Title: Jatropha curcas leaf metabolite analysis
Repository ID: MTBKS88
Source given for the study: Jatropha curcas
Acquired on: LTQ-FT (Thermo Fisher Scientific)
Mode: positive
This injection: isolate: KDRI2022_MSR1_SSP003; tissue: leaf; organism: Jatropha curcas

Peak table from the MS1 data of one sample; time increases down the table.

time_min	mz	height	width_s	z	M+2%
42.93	382.029	3.5e3	12	-	-
42.96	379.039	1.4e4	12	-	-
42.96	311.001	5.5e3	36	-	-
42.96	405.208	5.2e3	17	-	-
42.96	311.222	4.6e3	8	-	-
42.99	249.207	8.1e3	14	-	-
42.99	325.201	5.4e3	7	-	-
42.99	271.191	5.1e3	30	-	-
42.99	470.357	4.1e3	12	-	-
43.01	359.756	3.3e3	23	-	-
43.05	304.634	6.1e3	33	-	-
43.05	309.004	5.7e3	46	-	-
43.05	553.596	4.6e3	53	-	-
43.08	236.184	1.3e4	28	-	-
43.18	476.262	4.4e3	13	-	-
43.18	312.998	3.2e3	38	-	-
43.22	498.260	5.5e3	11	-	-
43.22	476.274	3.6e3	17	-	-
43.25	541.282	7.8e3	16	-	-
43.25	405.208	5.4e3	34	-	-
43.25	405.447	4.1e3	32	-	-
43.25	405.196	4.0e3	20	-	-
43.29	304.641	7.9e3	33	-	-
43.29	470.357	4.4e3	25	-	-
43.29	249.206	4.2e3	7	-	-
43.29	551.352	2.8e3	30	-	-
43.37	272.191	2.8e3	16	-	-
43.41	359.751	3.5e3	70	-	-
43.45	333.204	5.2e3	7	-	-
43.49	311.995	1.7e4	44	-	-
43.49	529.278	1.6e4	13	1	-
43.49	379.039	1.6e4	34	-	-
43.49	469.354	1.3e4	43	-	-
43.49	774.464	1.1e4	18	1	-
43.49	561.840	1.0e4	148	-	-
43.49	625.276	9.4e3	68	-	-
43.49	779.420	9.3e3	18	1	-
43.49	304.641	7.9e3	32	-	-
43.49	378.040	7.9e3	34	-	-
43.49	489.285	5.9e3	9	-	-
43.49	524.322	5.5e3	11	-	-
43.49	844.459	4.8e3	48	-	-
43.49	810.941	4.4e3	52	-	-
43.49	405.459	4.0e3	20	-	-
43.49	812.423	3.4e3	27	-	-
43.49	382.029	3.3e3	71	-	-
43.49	816.987	3.3e3	45	-	-
43.49	609.304	3.1e3	62	-	-
43.52	701.373	1.7e4	9	-	-
43.52	696.417	1.6e4	9	1	-
43.52	843.438	3.7e3	107	-	-
43.55	271.188	1.4e4	36	1	-
43.55	774.450	4.0e3	16	-	-
43.59	541.282	6.3e3	16	-	-
43.59	1118.693	3.7e3	13	-	-
43.63	1127.692	3.3e3	52	-	-
43.63	249.206	3.3e3	18	-	-
43.63	635.297	2.6e3	37	-	-
43.67	469.354	1.2e4	30	1	-
43.67	304.634	6.9e3	30	-	-
43.67	405.208	4.8e3	34	-	-
43.67	305.142	4.6e3	156	-	-
43.67	405.447	4.1e3	18	-	-
43.75	235.183	9.3e3	9	-	-
43.75	541.615	3.2e3	49	-	-
43.79	790.460	7.8e3	14	-	-
43.79	405.459	4.5e3	23	-	-
43.79	795.416	3.7e3	12	-	-
43.79	626.279	3.1e3	44	-	-
43.79	489.285	2.7e3	19	-	-
43.82	470.357	4.1e3	68	-	-
43.94	304.635	6.1e3	9	-	-
43.94	816.986	3.3e3	42	-	-
44.02	506.332	1.4e4	14	-	-
44.09	539.592	3.8e3	41	-	-
44.09	540.605	3.1e3	14	-	-
44.09	539.546	3.1e3	21	-	-
44.13	311.001	5.6e3	12	-	-
44.17	309.004	6.6e3	89	-	-
44.21	333.204	8.3e3	10	-	-
44.21	541.281	6.3e3	37	-	-
44.21	822.396	2.9e3	34	-	-
44.21	305.144	2.8e3	40	-	-
44.26	551.352	3.2e3	121	-	-
44.29	469.354	1.0e4	33	-	-
44.29	311.001	5.9e3	22	-	-
44.29	812.422	3.0e3	31	-	-
44.29	553.595	2.8e3	7	-	-
44.33	379.039	1.4e4	27	-	-
44.33	304.634	5.6e3	11	-	-
44.33	405.207	4.3e3	11	-	-
44.33	405.447	3.7e3	46	-	-
44.33	405.458	3.6e3	29	-	-
44.33	821.893	2.6e3	30	-	-
44.45	541.281	6.8e3	45	-	-
44.48	236.184	1.5e4	11	-	-
44.52	864.557	1.9e4	10	1	-
44.52	881.584	8.2e3	10	1	-
44.52	304.634	5.7e3	15	-	-
44.52	864.506	5.2e3	10	-	-
